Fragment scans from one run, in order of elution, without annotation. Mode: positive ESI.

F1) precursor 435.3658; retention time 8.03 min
85.099,94; 98.959,74; 98.984,1000; 100.989,69; 116.995,151; 192.105,69; 197.007,52; 213.011,62; 220.058,47; 267.181,127; 297.124,77; 366.765,60; 409.278,79; 433.303,82

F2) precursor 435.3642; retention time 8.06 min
85.103,98; 98.984,1000; 99.078,60; 116.997,40; 165.985,44; 178.997,38; 180.974,51; 202.869,44; 219.097,35; 225.179,67; 229.006,67; 406.196,71; 433.321,44

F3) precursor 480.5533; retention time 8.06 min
83.078,118; 121.100,74; 189.051,65; 228.161,86; 239.148,77; 282.271,74; 404.227,59; 432.369,74; 478.283,71; 480.552,1000

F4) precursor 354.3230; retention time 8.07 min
99.064,147; 107.050,82; 118.072,100; 121.071,129; 131.092,88; 135.085,85; 293.244,97; 303.272,88; 313.285,331; 331.300,1000; 332.315,185; 349.276,100; 349.321,243; 352.288,94

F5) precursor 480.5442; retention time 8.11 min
87.043,82; 147.121,119; 160.073,82; 203.131,102; 291.212,75; 363.258,71; 393.286,68; 440.237,58; 441.087,65; 461.408,82; 476.678,75; 478.330,61; 478.377,58; 480.547,1000

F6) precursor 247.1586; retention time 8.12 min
107.059,73; 107.953,121; 124.084,1000; 125.088,94; 148.085,190; 149.084,121; 165.116,73; 189.113,48; 190.119,97

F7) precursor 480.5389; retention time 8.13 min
121.106,947; 191.212,579; 197.135,1000; 228.227,500; 249.111,789; 256.305,606; 269.201,421; 277.135,421; 281.897,816; 321.204,842; 457.203,684; 478.440,474

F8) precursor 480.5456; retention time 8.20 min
114.135,76; 152.034,69; 216.183,79; 280.142,44; 284.031,39; 284.817,65; 325.115,58; 351.171,53; 364.159,60; 415.264,39; 417.025,53; 478.527,37; 480.552,1000

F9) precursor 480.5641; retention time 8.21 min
97.100,419; 116.993,582; 132.035,535; 213.880,558; 219.180,1000; 225.045,512; 239.151,745; 244.167,698; 257.301,488; 311.290,628; 393.214,628; 419.964,628; 437.171,512; 477.436,442

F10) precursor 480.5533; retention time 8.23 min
151.071,38; 154.998,66; 164.070,53; 175.131,66; 211.096,40; 238.910,58; 242.285,58; 256.302,53; 371.721,38; 463.817,42; 478.535,86; 480.549,1000

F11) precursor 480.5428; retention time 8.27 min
87.044,165; 121.100,63; 193.085,35; 213.058,49; 240.267,59; 271.318,26; 422.962,40; 432.301,53; 440.310,35; 459.346,33; 478.493,43; 480.547,1000

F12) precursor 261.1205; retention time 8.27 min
175.074,1000; 189.161,1000

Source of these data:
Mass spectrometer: maXis
Study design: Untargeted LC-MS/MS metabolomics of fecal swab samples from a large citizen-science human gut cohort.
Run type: blank
Dataset: AmericanGut3K dataset
